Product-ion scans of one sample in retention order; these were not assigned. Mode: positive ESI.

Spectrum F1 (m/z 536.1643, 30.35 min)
149.0448  60
167.0553  13
221.0842  13
223.0634  11
281.0512  82
299.0618  100
341.0179  11
344.9763  26
359.0284  15
415.0366  37

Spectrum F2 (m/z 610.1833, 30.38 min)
149.0448  16
221.0840  26
239.0945  12
281.0512  15
285.0095  28
299.0616  20
355.0696  100
400.9841  13
415.0360  9
418.9945  7

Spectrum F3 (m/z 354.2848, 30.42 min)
103.0288  100
175.0278  71
267.0329  7
309.1893  5
336.2365  10
337.2251  32

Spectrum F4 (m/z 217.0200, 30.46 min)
129.1335  16
133.0219  8
147.1871  7
155.0273  64
156.9753  72
158.0598  12
173.1147  48
175.1183  11
175.9807  64
199.1555  100

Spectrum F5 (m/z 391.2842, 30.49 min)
113.0434  36
148.9673  100
166.9608  19
233.0829  6
261.0160  28
279.0909  94

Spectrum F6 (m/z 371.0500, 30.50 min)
116.9681  16
195.0359  100
268.9499  9
310.9970  10
329.0075  11
353.0438  5
371.0546  6

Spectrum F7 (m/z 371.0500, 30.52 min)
128.9990  17
147.0084  15
194.9440  27
241.0957  20
259.0996  60
294.9074  16
311.0204  14
328.9343  100
352.9997  28
355.0436  44

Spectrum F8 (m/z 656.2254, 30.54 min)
207.0053  8
222.9412  25
355.0294  40
371.0410  100
445.1532  37
521.0562  5
593.0828  57
637.5905  6
638.5179  11
639.4152  5

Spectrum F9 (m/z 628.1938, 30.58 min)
341.2787  100
342.2390  20
355.2014  7
371.1842  10
395.3768  9
565.4919  12
583.5355  8
609.4584  12
610.4880  22
611.5923  12

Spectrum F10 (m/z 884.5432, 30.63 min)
95.9545  3
184.0730  45
402.6676  3
465.2369  5
512.9366  3
513.2354  9
648.3232  4
650.5154  3
666.3290  9
797.5050  100

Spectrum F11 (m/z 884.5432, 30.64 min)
624.7202  7
666.3828  5
699.6453  19
797.5684  100
798.6036  5
838.4901  4
848.6124  5
852.5695  8
866.5634  32
867.5298  5

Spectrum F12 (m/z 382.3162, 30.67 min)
103.0363  100
175.1192  55
322.3203  8
323.2321  52
336.3092  6
337.2094  33
341.2857  39
346.1947  6
364.2716  49
365.2987  10

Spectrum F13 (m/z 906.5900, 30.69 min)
341.1388  28
355.1331  53
429.1143  100
503.3500  16
622.4874  27
721.3218  23
819.5638  64
820.6146  33
888.6996  60
889.6311  32

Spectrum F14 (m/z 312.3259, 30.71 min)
122.9621  12
183.1719  10
235.1329  9
252.3105  11
253.2448  24
256.2588  10
267.2020  50
276.2942  13
294.2852  100
295.2141  54

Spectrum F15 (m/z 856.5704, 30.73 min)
183.9832  8
305.8625  3
671.5486  18
715.5212  4
769.5026  63
770.5344  7
820.6246  9
838.6029  100

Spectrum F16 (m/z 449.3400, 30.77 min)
319.1584  7
386.3355  6
389.1644  19
390.2369  14
391.3683  15
403.4444  11
404.3188  37
413.3688  9
431.3730  100
433.0443  22

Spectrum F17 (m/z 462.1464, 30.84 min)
399.2539  7
417.3387  7
443.4416  4
444.5364  24
445.1685  100
445.8437  6

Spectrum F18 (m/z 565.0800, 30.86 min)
253.2623  6
371.0711  100
371.9188  5
403.2004  6
465.4344  5
477.2513  15
505.4721  18
520.1939  4
546.5435  19
547.4290  32

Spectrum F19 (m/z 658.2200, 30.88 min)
222.9656  21
355.1024  22
357.1263  30
371.0476  54
372.1559  33
373.0462  77
447.1076  24
595.2446  100
640.5630  42
641.5184  49

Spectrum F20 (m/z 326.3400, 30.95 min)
325.3223  1
325.9852  4
326.1735  1
326.2059  1
326.2231  1
326.2429  1
326.2593  1
326.2784  1
326.2978  1
326.3419  100

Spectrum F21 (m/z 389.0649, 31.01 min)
279.1395  14
313.2882  12
315.2198  15
325.1338  12
326.2323  45
331.1599  11
344.2163  39
353.3442  11
371.1931  100
372.2232  29

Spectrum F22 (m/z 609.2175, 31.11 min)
415.3530  27
468.3766  36
535.3904  34
546.5125  28
549.3934  41
551.3762  37
563.5057  39
573.5960  38
590.5765  70
591.5115  100

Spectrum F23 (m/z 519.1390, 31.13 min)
147.0654  8
149.0449  66
167.0555  15
221.0844  10
281.0512  81
299.0618  100
326.9666  9
344.9759  33
359.0278  13
415.0358  20

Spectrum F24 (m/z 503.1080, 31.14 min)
149.0448  100
167.0553  20
221.0840  20
281.0511  65
299.0617  79
326.9656  15
341.0178  14
344.9761  46
359.0284  21
415.0366  40

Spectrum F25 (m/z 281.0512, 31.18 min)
105.0454  6
177.1783  5
179.0528  6
217.2191  6
221.1548  19
223.1465  6
235.2113  14
245.1406  17
263.2183  100
264.2983  8

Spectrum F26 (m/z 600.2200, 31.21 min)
372.1127  3
373.0718  16
374.1171  10
375.1252  17
507.1344  6
522.2115  12
523.1942  100

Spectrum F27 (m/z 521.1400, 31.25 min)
281.0229  18
282.0052  9
282.9936  28
503.4128  3
505.0930  100

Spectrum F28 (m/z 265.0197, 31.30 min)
127.0779  11
151.1170  12
169.1082  8
177.1323  13
205.1606  20
207.1521  8
223.0551  10
229.1838  13
247.0631  100
248.0593  17

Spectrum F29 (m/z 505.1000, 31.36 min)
149.0449  100
151.0415  30
167.0555  23
221.0843  18
281.0511  32
283.0487  44
299.0621  41
301.0591  51
346.9743  41
417.0349  53

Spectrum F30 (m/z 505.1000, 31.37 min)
221.1077  13
223.0473  11
281.0309  67
282.0061  40
283.0273  100
341.1500  6
343.0273  19
416.0755  7
417.0523  54
489.1279  8

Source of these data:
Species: Mus musculus
Instrument: LTQ Orbitrap Velos
Sample: material: lung; method: lipidomics LC-MS/MS positive mode, LTQ Orbitrap Velos; time: 4 days
Dataset: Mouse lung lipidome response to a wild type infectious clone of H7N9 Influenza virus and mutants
